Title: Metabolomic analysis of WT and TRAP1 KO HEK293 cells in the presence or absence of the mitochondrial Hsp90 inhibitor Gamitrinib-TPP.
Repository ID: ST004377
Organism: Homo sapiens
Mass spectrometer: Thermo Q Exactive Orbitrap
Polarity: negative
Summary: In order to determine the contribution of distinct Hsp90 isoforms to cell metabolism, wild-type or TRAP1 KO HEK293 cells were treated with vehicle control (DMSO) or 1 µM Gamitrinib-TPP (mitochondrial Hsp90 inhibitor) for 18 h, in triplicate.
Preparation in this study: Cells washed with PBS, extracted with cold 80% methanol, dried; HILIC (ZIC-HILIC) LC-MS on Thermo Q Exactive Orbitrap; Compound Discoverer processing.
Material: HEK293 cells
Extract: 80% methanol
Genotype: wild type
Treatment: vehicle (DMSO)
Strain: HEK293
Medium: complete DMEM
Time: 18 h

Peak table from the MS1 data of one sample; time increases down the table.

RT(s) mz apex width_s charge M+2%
864 166.054 2.9e4 24 - -
864 521.020 2.9e4 9 - -
864 276.950 2.8e4 35 - -
864 467.047 2.7e4 10 - -
866 208.935 2.0e5 27 - -
866 217.980 1.2e5 16 - -
866 276.895 1.0e5 29 - -
866 210.932 8.4e4 20 - -
866 145.062 7.5e4 25 - -
866 364.961 4.2e4 22 - -
866 239.962 3.6e4 9 - -
866 352.862 3.6e4 25 - -
866 122.033 3.0e4 14 - -
866 292.959 2.9e4 9 - -
866 141.013 2.9e4 8 - -
866 283.029 2.7e4 22 - -
866 478.829 2.7e4 8 - -
867 260.976 2.4e5 30 - -
867 336.899 9.8e4 28 - -
867 238.911 4.3e4 25 - -
867 316.888 3.6e4 22 - -
867 274.906 3.3e4 16 - -
867 174.962 3.2e4 16 - -
867 200.955 3.1e4 22 - -
867 335.902 2.9e4 8 - -
868 320.914 4.4e4 28 - -
868 243.062 4.0e4 11 - -
868 154.018 3.7e4 10 - -
868 276.932 3.0e4 13 - -
868 359.050 2.8e4 5 - -
868 297.153 2.7e4 20 - -
869 232.925 1.1e5 30 - -
869 154.995 3.5e4 329 - -
869 328.925 3.2e4 20 - -
871 471.066 2.7e5 9 1 -
871 262.954 2.0e5 12 - -
871 289.068 1.5e5 11 - -
871 340.931 9.0e4 9 - -
871 272.884 8.5e4 25 - -
872 283.055 4.3e4 13 - -
872 353.005 2.7e4 7 - -
873 229.047 2.3e5 13 1 -
875 186.965 8.4e4 25 - -
875 264.952 5.0e4 8 - -
875 155.009 3.5e4 108 - -
875 82.030 2.8e4 32 - -
875 76.970 2.7e4 34 - -
876 322.930 3.0e5 26 - -
876 205.035 1.8e5 18 - -
876 228.921 8.5e4 28 - -
876 387.036 4.0e4 9 - -
876 316.878 3.8e4 37 - -
876 359.040 3.8e4 9 - -
877 288.950 1.8e5 20 - -
877 156.936 7.9e4 26 - -
877 158.010 6.2e4 22 - -
877 358.860 6.0e4 18 - -
877 166.967 2.8e4 9 - -
879 216.919 3.9e5 18 - -
879 238.901 1.7e5 20 - -
879 336.878 9.1e4 17 - -
879 345.025 7.1e4 12 - -
879 287.954 4.8e4 18 - -
879 260.883 4.1e4 21 - -
879 320.904 3.9e4 20 - -
879 304.553 3.6e4 11 - -
880 200.945 1.5e5 20 - -
880 314.896 1.1e5 16 - -
880 238.892 6.5e4 13 - -
880 218.905 6.2e4 12 - -
880 217.948 5.2e4 16 - -
880 210.973 4.6e4 20 - -
880 260.874 4.5e4 13 - -
880 384.886 4.5e4 18 - -
880 610.119 4.1e4 18 - -
880 135.020 3.8e4 311 - -
880 232.893 3.3e4 16 - -
880 111.031 2.9e4 7 - -
880 254.875 2.8e4 13 - -
881 334.958 3.3e5 14 - -
881 282.953 1.8e5 17 - -
881 324.919 1.2e5 22 - -
881 118.942 8.8e4 16 - -
881 232.884 6.8e4 12 - -
881 194.917 6.6e4 10 - -
881 256.971 5.7e4 10 - -
881 366.927 5.0e4 25 - -
881 306.909 3.2e4 14 - -
881 188.957 3.1e4 13 - -
881 159.103 3.0e4 33 - -
881 312.823 2.9e4 37 - -
881 256.900 2.7e4 13 - -
881 352.968 2.7e4 13 - -
881 156.927 2.7e4 12 - -
883 324.909 1.5e5 12 - -
883 148.965 9.9e4 20 - -
883 394.924 7.8e4 12 - -
883 336.869 6.8e4 13 - -
883 245.952 6.6e4 21 - -
883 336.859 4.5e4 8 - -
883 178.922 3.3e4 9 - -
883 119.039 2.8e4 16 - -
884 178.963 1.7e5 20 - -
884 195.927 1.7e5 12 - -
884 98.964 1.0e5 21 - -
884 342.920 6.1e4 12 - -
884 306.899 3.3e4 5 - -
885 535.085 1.7e5 16 2 -
885 97.960 9.1e4 21 - -
885 176.917 7.2e4 13 - -
885 254.895 6.9e4 9 - -
885 323.929 3.3e4 24 - -
885 140.047 2.8e4 12 - -
887 254.904 3.6e5 17 - -
887 272.915 3.6e5 18 - -
887 175.937 2.0e5 20 - -
887 218.945 1.6e5 18 - -
887 326.074 5.4e4 12 - -
887 624.896 4.7e4 20 - -
887 270.949 4.2e4 16 - -
887 96.956 4.0e4 22 - -
887 236.894 3.9e4 12 - -
888 442.018 2.4e5 18 1 -
888 252.960 1.5e5 18 - -
888 332.881 1.0e5 20 - -
888 350.891 8.5e4 20 - -
888 314.871 6.8e4 18 - -
888 372.985 6.5e4 12 - -
888 246.949 5.9e4 22 - -
888 140.967 4.1e4 22 - -
888 580.934 3.4e4 14 - -
888 274.911 3.0e4 9 - -
889 504.944 2.8e5 20 1 -
889 240.977 2.0e5 16 - -
889 773.212 2.0e5 16 1 15
889 289.961 5.3e4 13 - -
889 117.031 2.8e4 105 - -
890 282.971 1.5e5 14 - -
890 299.956 8.6e4 20 - -
890 604.073 5.9e4 17 - -
890 542.929 3.7e4 14 - -
890 646.890 3.4e4 17 - -
890 352.959 3.2e4 5 - -
890 296.999 3.1e4 35 - -
890 795.194 2.9e4 10 - -
890 273.002 2.9e4 12 - -
890 119.039 2.7e4 13 - -
892 275.018 4.2e5 20 1 -
892 330.892 2.3e5 24 1 -
892 271.925 2.2e5 26 1 -
892 272.922 2.2e5 26 - -
892 300.951 1.5e5 17 2 -
892 253.915 1.3e5 22 - -
892 426.880 1.1e5 17 - -
892 602.921 9.1e4 18 - -
892 586.937 8.4e4 18 - -
892 98.967 5.2e4 211 - -
892 344.030 4.9e4 12 - -
892 493.946 4.6e4 12 - -
892 126.905 3.5e4 234 - -
892 408.869 3.2e4 12 - -
892 418.918 2.7e4 8 - -
893 520.917 3.3e4 12 - -
893 291.990 3.2e4 11 - -
893 323.029 3.2e4 11 - -
894 526.926 8.6e4 21 - -
894 354.062 8.0e4 13 - -
894 624.906 3.8e4 9 - -
894 220.887 3.0e4 238 - -
894 338.944 2.9e4 13 - -
896 200.987 3.0e5 18 - -
896 269.942 9.0e4 14 - -
896 269.950 6.4e4 17 - -
896 190.018 4.4e4 16 - -
896 336.016 4.0e4 14 - -
896 292.924 3.1e4 30 - -
896 340.931 3.0e4 8 - -
897 254.991 2.3e5 11 - -
897 246.062 1.8e5 12 - -
897 137.941 1.7e5 13 - -
897 262.963 5.7e4 12 - -
897 136.965 4.3e4 22 - -
897 288.960 3.7e4 13 - -
897 96.973 3.2e4 13 - -
897 366.937 3.1e4 7 - -
897 255.913 2.9e4 20 - -
897 162.956 2.9e4 7 - -
897 303.459 2.8e4 13 - -
897 392.858 2.8e4 9 - -
897 228.052 2.7e4 8 - -
898 176.936 3.0e5 35 - -
898 314.880 2.6e5 13 - -
898 175.947 2.1e5 82 - -
898 95.976 1.4e5 16 - -
898 437.142 1.0e5 13 - -
898 236.903 9.0e4 17 - -
898 374.847 6.5e4 12 - -
898 176.951 6.4e4 82 - -
898 356.899 5.6e4 37 - -
898 338.887 5.5e4 11 - -
